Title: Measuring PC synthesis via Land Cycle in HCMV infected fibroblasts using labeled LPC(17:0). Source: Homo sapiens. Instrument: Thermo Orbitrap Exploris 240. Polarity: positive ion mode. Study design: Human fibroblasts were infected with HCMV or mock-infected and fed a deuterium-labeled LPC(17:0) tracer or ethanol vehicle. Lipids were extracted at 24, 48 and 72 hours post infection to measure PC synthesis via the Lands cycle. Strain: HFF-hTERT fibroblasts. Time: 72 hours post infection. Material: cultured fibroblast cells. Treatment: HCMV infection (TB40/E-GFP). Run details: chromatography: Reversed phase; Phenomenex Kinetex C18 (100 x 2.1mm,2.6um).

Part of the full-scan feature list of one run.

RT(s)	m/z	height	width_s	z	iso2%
455	1557.1613	6.2e5	4	-	-
455	1528.1326	4.4e5	3	-	-
456	1572.1943	7.0e5	5	1	-
456	824.5568	5.2e5	7	-	-
456	760.2203	4.8e5	7	-	-
456	855.5856	4.3e5	5	-	-
456	759.6373	4.0e5	5	-	-
456	785.0847	9.3e5	5	-	-
456	1554.1470	8.0e5	4	-	-
456	1542.1395	5.2e5	5	-	-
456	839.6317	5.1e5	10	-	-
456	757.5921	5.0e5	13	-	-
457	1552.1314	7.2e5	4	-	-
457	1556.1559	6.9e5	6	-	-
457	512.4072	6.6e5	4	-	-
457	392.2878	4.7e5	7	-	-
457	717.5903	4.5e5	8	-	-
458	771.6377	7.1e5	10	-	-
458	1537.1131	4.1e5	4	-	-
460	574.5170	8.0e5	4	-	-
460	820.5837	6.8e5	16	-	-
460	493.4083	5.3e5	6	-	-
460	480.3084	4.6e5	4	-	-
460	466.2928	3.6e5	2	-	-
460	653.6547	9.6e5	4	1	-
460	778.5356	8.1e5	6	-	-
460	587.5074	4.4e5	8	-	-
461	1518.1520	1.1e6	4	-	-
462	1469.1322	1.2e6	4	1	-
462	1488.0941	1.1e6	3	-	-
462	820.6199	9.2e5	7	1	-
462	1466.1075	7.3e5	5	-	-
462	1487.0867	7.2e5	2	-	-
462	1523.1780	6.7e5	5	-	-
462	810.6542	6.6e5	11	-	-
462	1520.1636	6.1e5	5	-	-
462	1491.1134	6.1e5	4	1	-
462	853.6472	5.7e5	4	-	-
462	1515.1192	5.2e5	7	-	-
462	784.6437	4.2e5	4	-	-
462	1561.1956	8.5e5	5	1	-
462	338.3417	5.8e5	40	-	-
462	1527.1356	4.0e5	2	-	-
463	823.6693	6.9e5	10	-	-
463	1544.1631	3.3e5	9	-	-
463	1582.2568	1.1e6	4	-	-
463	1539.2099	1.1e6	7	1	-
463	791.1234	7.6e5	7	-	-
463	1577.2225	7.2e5	6	-	-
463	1130.7538	7.1e5	4	-	-
463	1560.1872	5.3e5	8	-	-
464	807.6112	7.5e5	8	-	-
465	624.6391	1.1e6	6	-	-
465	817.5886	1.0e6	11	-	-
465	768.5925	9.0e5	4	-	-
465	802.1153	8.4e5	8	-	-
465	788.1057	5.7e5	6	-	-
465	1580.2392	4.7e5	7	-	-
465	791.5639	9.0e5	9	-	-
466	1481.1690	1.0e6	5	1	73
466	1151.8138	8.1e5	3	1	-
466	1503.1502	5.7e5	5	-	-
466	1476.1375	5.6e5	4	-	-
466	864.5698	6.3e5	6	-	-
466	1182.7645	4.6e5	2	-	-
467	799.0993	1.0e6	7	-	-
467	841.6473	4.0e5	9	-	-
468	619.4910	1.2e6	5	1	-
468	684.6134	1.1e6	5	1	-
468	869.6009	8.0e5	12	-	-
468	719.6049	2.5e5	15	-	-
469	703.5730	3.2e5	7	-	-
469	1194.8173	7.1e5	4	1	-
469	806.5695	2.7e5	4	-	-
469	235.1694	2.4e5	6	-	-
470	254.2842	7.5e5	4	-	-
470	870.6044	5.7e5	8	-	-
470	742.5364	5.2e5	4	-	-
470	863.6345	3.0e5	8	-	-
471	536.5397	9.3e5	4	-	-
471	750.5402	8.8e5	10	1	-
471	762.5404	4.1e5	2	-	-
471	502.2927	2.3e5	8	-	-
471	750.6188	2.0e5	8	-	-
471	423.2139	2.0e5	3	-	-
471	575.4650	1.7e5	4	-	-
471	792.5877	3.5e5	8	-	-
471	1327.8829	3.4e5	4	-	-
471	820.6564	2.9e5	9	-	-
471	853.6470	2.5e5	8	-	-
471	641.6555	2.5e5	2	-	-
472	570.5090	4.5e5	5	-	-
472	654.6036	2.5e5	3	-	-
472	844.6062	2.3e5	18	-	-
472	535.4717	2.2e5	5	-	-
472	1110.7876	7.2e5	4	1	-
472	808.6210	7.1e5	10	1	-
472	1132.7694	5.2e5	4	1	-
472	580.5469	4.6e5	4	-	-
472	798.5407	4.6e5	5	1	-
472	285.2981	3.9e5	97	-	-
472	1349.8652	3.6e5	4	-	-
472	582.5095	3.1e5	5	-	-
472	681.6675	2.9e5	2	-	-
472	664.6094	2.5e5	3	-	-
473	607.4335	5.5e5	4	-	-
473	600.5196	4.9e5	5	-	-
473	821.5880	2.8e5	4	-	-
473	1155.9779	2.3e5	2	-	-
474	613.5151	7.3e5	4	1	-
474	530.4415	7.1e5	83	-	-
474	569.4770	5.6e5	5	-	-
474	1159.9297	4.6e5	2	-	-
474	510.5241	4.1e5	3	-	-
474	668.5829	3.9e5	4	-	-
474	480.3083	3.5e5	7	-	-
474	419.3157	2.8e5	80	-	-
474	644.5735	2.4e5	6	-	-
474	483.2716	2.1e5	23	-	-
474	339.2895	1.9e5	5	-	-
474	437.2725	1.9e5	5	-	-
474	690.5432	3.5e5	5	-	-
475	1158.7845	7.7e5	5	1	47
475	692.5589	7.1e5	5	1	-
475	1539.1182	4.7e5	2	1	-
475	1547.1780	2.8e5	3	-	-
475	1153.8281	2.0e5	4	-	-
475	1144.7688	1.2e6	4	1	19
475	946.7192	9.5e5	4	1	-
475	1516.1286	5.3e5	3	1	-
475	968.7011	4.9e5	5	1	-
475	847.6900	4.1e5	7	-	-
475	668.6749	4.0e5	2	-	-
475	623.5830	3.2e5	4	-	-
475	1387.8736	3.1e5	7	-	-
475	1514.1174	2.9e5	4	1	-
475	814.5332	2.9e5	4	-	-
475	1567.1486	2.0e5	4	-	-
475	1139.8131	1.8e5	3	-	-
476	1136.8024	1.2e6	4	1	28
476	605.5501	7.3e5	5	-	-
476	588.5324	6.9e5	4	-	-
476	1356.9093	5.1e5	5	1	-
476	667.6709	4.9e5	5	-	-
476	758.6503	4.5e5	4	-	-
476	790.5331	4.3e5	5	1	-
476	1492.1337	3.8e5	4	1	-
476	818.5660	3.2e5	10	-	-
476	1538.1175	2.8e5	4	-	-
476	587.5502	2.5e5	8	-	-
477	520.3632	2.8e5	20	-	-
477	608.5250	2.2e5	10	-	-
477	1124.7948	3.9e5	5	-	-
477	1388.8773	3.0e5	6	-	-
477	848.6941	2.0e5	4	-	-
478	808.6604	9.6e5	10	1	-
478	596.5248	9.2e5	7	1	-
478	642.6022	6.2e5	5	-	-
478	656.6186	4.9e5	5	-	-
478	536.6124	4.3e5	3	-	-
478	850.6321	4.1e5	8	1	-
478	731.5776	4.1e5	5	-	-
478	862.6318	3.5e5	12	-	-
478	784.5229	3.2e5	5	-	-
478	626.5177	3.0e5	6	-	-
478	526.3162	2.7e5	10	-	-
478	1365.8982	2.7e5	3	-	-
478	1293.8773	2.4e5	4	-	-
478	1486.1198	2.3e5	3	-	-
478	606.5536	2.3e5	4	-	-
478	804.5742	2.2e5	5	-	-
478	819.5693	2.1e5	9	-	-
478	806.1062	2.0e5	7	-	-
478	845.6090	1.8e5	14	-	-
479	1148.8018	1.1e6	4	1	28
479	662.6081	1.1e6	5	1	-
479	833.6486	1.1e6	7	1	14
479	558.5091	5.6e5	5	1	-
479	563.4644	5.5e5	4	1	-
479	821.6249	4.4e5	3	1	-
479	826.5722	3.2e5	9	-	-
479	763.7288	3.1e5	5	-	-
479	855.6626	3.0e5	13	1	-
479	496.5087	3.0e5	6	-	-
479	860.6143	2.6e5	8	-	-
479	561.4876	2.4e5	6	-	-
479	610.5779	2.2e5	7	-	-
479	479.3194	1.8e5	12	-	-
479	313.2738	1.5e5	5	-	-
479	570.5086	1.3e5	3	-	-
479	878.5850	6.8e5	9	-	-
479	756.5532	1.7e5	9	-	-
479	798.5254	1.5e5	5	-	-
480	594.5819	1.2e6	5	1	-
480	523.4717	9.1e5	5	1	-
480	1170.7841	8.0e5	4	1	37
480	523.5195	5.9e5	4	1	-
480	776.5445	3.8e5	6	-	-
480	681.6224	3.6e5	9	-	-
480	624.6400	3.3e5	5	-	-
